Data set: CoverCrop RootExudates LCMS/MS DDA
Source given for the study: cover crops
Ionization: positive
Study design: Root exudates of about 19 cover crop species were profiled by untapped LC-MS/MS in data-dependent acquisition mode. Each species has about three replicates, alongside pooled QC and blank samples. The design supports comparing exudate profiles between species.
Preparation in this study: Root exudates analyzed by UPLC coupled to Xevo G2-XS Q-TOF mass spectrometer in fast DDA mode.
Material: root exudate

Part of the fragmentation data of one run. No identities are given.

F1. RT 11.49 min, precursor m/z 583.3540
89.063 86
133.094 89
139.078 36
189.143 49
277.210 40
289.229 50
319.075 37
322.254 58
338.902 49
358.173 60
397.248 44
398.229 44
401.197 39
502.363 36
507.264 100
546.211 39
547.356 94
548.292 39

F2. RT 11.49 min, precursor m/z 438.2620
123.998 42
134.092 60
151.100 48
177.123 40
191.181 44
231.059 44
266.150 44
309.307 42
315.169 92
337.189 48
337.248 100
355.284 42
357.146 48
391.321 42
397.185 60
397.285 46
420.266 46
423.220 44

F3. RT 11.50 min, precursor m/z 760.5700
87.050 30
111.125 16
117.091 26
133.084 74
133.091 39
177.114 39
241.247 17
265.168 31
285.281 33
329.316 33
330.309 15
353.230 18
547.337 32
655.513 18
743.545 27
743.565 73
744.556 29
760.573 100

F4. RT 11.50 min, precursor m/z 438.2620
89.061 48
113.024 37
122.098 42
129.048 100
133.087 32
175.142 35
183.115 32
215.097 42
217.017 56
239.154 32
243.028 34
316.166 32
339.159 39
368.304 34
373.732 53
383.193 77
397.190 44
438.265 52

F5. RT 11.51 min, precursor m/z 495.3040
89.064 100
89.070 17
133.083 45
133.091 34
177.121 28
201.125 14
212.240 13
220.933 13
283.175 47
334.138 39
378.951 13
383.110 31
413.175 15
413.194 13
413.241 17
455.307 16
464.133 16
495.298 73

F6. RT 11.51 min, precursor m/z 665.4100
135.062 45
160.980 30
208.124 67
214.071 32
237.205 70
324.115 39
381.276 47
433.877 42
452.160 35
591.335 43
594.634 42
620.389 61
621.376 32
622.032 54
636.432 100
637.884 33
648.413 32
658.036 48

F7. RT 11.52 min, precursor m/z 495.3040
85.104 23
89.059 100
89.067 51
127.087 32
163.080 22
283.171 31
283.183 22
285.084 22
300.153 23
329.314 30
352.058 20
396.287 26
397.173 20
433.310 23
448.387 35
454.989 24
474.307 20
486.273 20

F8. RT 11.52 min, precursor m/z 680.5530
73.068 78
96.088 57
117.098 63
237.827 78
323.229 52
357.120 52
368.299 78
579.354 52
582.214 70
582.351 91
587.428 54
604.474 100
607.540 59
624.321 52
626.410 57
642.521 63
662.463 57
668.372 80

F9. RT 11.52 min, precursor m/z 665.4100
112.114 6
127.039 3
197.059 4
242.173 5
251.132 4
341.786 4
385.071 3
394.195 4
423.290 4
472.134 4
505.319 4
515.527 5
524.446 3
617.700 3
619.349 4
623.641 3
643.720 3
665.409 100

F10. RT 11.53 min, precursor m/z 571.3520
89.058 12
181.062 11
189.060 13
215.102 13
229.040 19
230.039 10
286.173 12
313.131 10
318.848 24
341.977 10
402.741 12
418.265 23
424.146 10
496.835 14
513.287 17
542.785 11
554.498 12
571.354 100

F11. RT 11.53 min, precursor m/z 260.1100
112.106 11
113.114 11
117.057 13
122.968 10
135.092 11
137.039 10
147.078 14
159.023 10
179.034 11
179.091 16
197.863 10
201.049 10
242.185 17
243.058 11
243.880 27
245.122 100
246.116 12
258.125 29

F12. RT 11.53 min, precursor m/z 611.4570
57.074 39
133.087 100
189.165 19
197.225 36
247.242 18
288.754 29
364.226 27
368.720 20
372.738 20
378.163 22
385.175 20
472.449 20
491.373 19
541.433 27
545.257 20
554.193 24
562.367 26
592.067 76

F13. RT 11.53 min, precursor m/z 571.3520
101.096 48
133.083 36
175.096 29
213.115 24
217.001 28
250.967 36
269.194 37
330.935 37
343.223 35
402.002 34
417.249 27
472.345 43
489.303 30
491.128 23
521.358 53
554.348 28
562.248 23
571.346 100

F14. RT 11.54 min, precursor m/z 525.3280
525.349 100

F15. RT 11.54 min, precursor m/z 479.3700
89.060 18
124.081 10
133.086 17
156.052 35
156.060 13
157.061 7
177.118 8
205.031 23
212.146 9
227.202 9
274.147 7
317.148 12
317.164 14
318.167 100
319.161 17
319.185 7
367.142 61
435.253 9

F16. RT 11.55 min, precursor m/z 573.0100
105.070 24
117.053 25
246.187 25
314.263 35
353.837 28
421.915 24
435.892 27
462.115 60
516.705 50
532.288 48
533.195 100
533.533 25
534.340 55
536.142 31
540.117 32
551.371 29
554.334 38
555.461 25

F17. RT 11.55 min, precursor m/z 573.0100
101.063 11
105.068 11
177.062 10
178.125 10
221.106 10
276.120 9
277.225 16
338.031 10
357.721 11
366.312 13
368.202 9
408.376 14
470.685 15
485.287 14
515.371 10
517.368 14
531.279 9
533.206 100

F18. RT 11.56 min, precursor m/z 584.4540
89.056 19
89.060 54
95.090 19
133.085 100
164.116 17
177.109 20
177.120 36
285.276 30
328.300 40
329.318 19
354.276 33
371.234 52
452.922 17
484.292 22
502.997 25
567.461 28
568.448 47
570.861 45

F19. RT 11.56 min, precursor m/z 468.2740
69.069 51
132.077 43
139.073 46
145.102 37
157.096 100
159.081 38
171.104 42
175.151 37
228.236 46
243.109 35
245.146 62
266.219 46
330.947 60
347.005 72
385.847 35
425.346 69
427.228 48
428.282 48

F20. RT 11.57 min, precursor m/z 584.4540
99.121 64
104.996 100
133.080 35
133.085 77
159.136 51
177.118 52
221.136 57
263.163 60
266.183 36
283.261 63
293.073 36
371.235 46
374.239 82
420.463 99
517.335 69
548.011 35
552.419 41
584.451 82

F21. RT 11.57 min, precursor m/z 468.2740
139.080 22
157.085 47
195.139 22
225.225 22
229.147 26
297.233 27
306.141 22
331.153 31
338.696 57
347.252 26
387.230 51
390.242 58
422.224 26
427.221 100
428.289 27
428.324 53
449.023 24
450.308 34

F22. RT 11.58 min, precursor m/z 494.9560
133.090 100
170.086 26
185.019 40
253.887 56
283.173 67
287.101 26
303.073 31
334.133 60
365.962 44
413.280 28
414.286 73
414.418 33
436.366 36
454.338 30
455.313 52
459.402 28
468.268 34
477.380 28

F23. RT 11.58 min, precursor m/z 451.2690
72.956 31
89.064 100
163.078 44
176.037 34
206.159 59
274.181 33
281.252 45
321.146 41
327.103 64
350.214 59
368.990 39
370.993 34
391.284 33
406.260 33
431.278 38
434.262 34
447.430 67
448.866 38

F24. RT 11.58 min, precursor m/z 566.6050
138.903 18
180.086 18
213.132 26
227.040 26
284.277 22
365.107 19
421.714 22
443.345 49
481.284 36
483.785 29
485.151 20
485.282 46
525.242 19
526.020 34
526.366 24
527.240 100
542.826 56
552.341 21

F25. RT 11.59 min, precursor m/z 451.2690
89.061 76
166.066 40
166.880 40
175.037 60
188.131 40
222.994 46
225.172 52
239.147 100
291.193 48
295.177 50
299.805 60
316.125 42
363.265 46
369.078 54
371.161 62
405.317 58
411.336 56
430.268 48

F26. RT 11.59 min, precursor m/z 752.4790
111.105 2
215.109 2
277.204 1
345.281 2
493.256 2
499.283 4
511.179 2
513.244 2
546.002 7
549.431 2
570.183 2
593.827 1
613.467 2
649.097 2
661.654 3
663.535 2
739.136 2
752.489 100

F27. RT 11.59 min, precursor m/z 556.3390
124.085 12
131.066 8
133.086 23
153.133 7
205.136 7
247.201 12
262.143 8
265.091 9
277.168 8
295.178 19
311.282 6
341.201 7
357.863 9
477.268 22
487.328 6
515.030 6
518.336 6
556.345 100

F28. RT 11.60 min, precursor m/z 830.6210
59.054 5
99.081 11
115.074 10
117.096 12
157.123 100
159.130 6
171.150 6
175.133 7
215.164 19
215.175 10
273.212 7
465.341 6
629.456 6
645.079 5
679.463 6
749.967 7
790.907 8
830.616 49

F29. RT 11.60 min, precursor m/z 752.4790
225.153 2
232.134 4
366.188 2
411.146 2
443.197 2
474.942 2
508.481 1
518.806 2
582.364 2
612.242 1
671.347 3
683.902 2
684.427 2
715.529 2
730.503 2
738.011 2
741.435 2
752.489 100

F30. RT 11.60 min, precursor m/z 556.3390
72.043 50
89.060 100
115.075 36
117.098 36
177.115 40
189.060 51
231.097 34
242.895 34
289.141 34
315.196 36
394.244 34
446.230 51
471.234 47
477.286 37
479.283 34
488.359 34
533.341 57
539.395 57
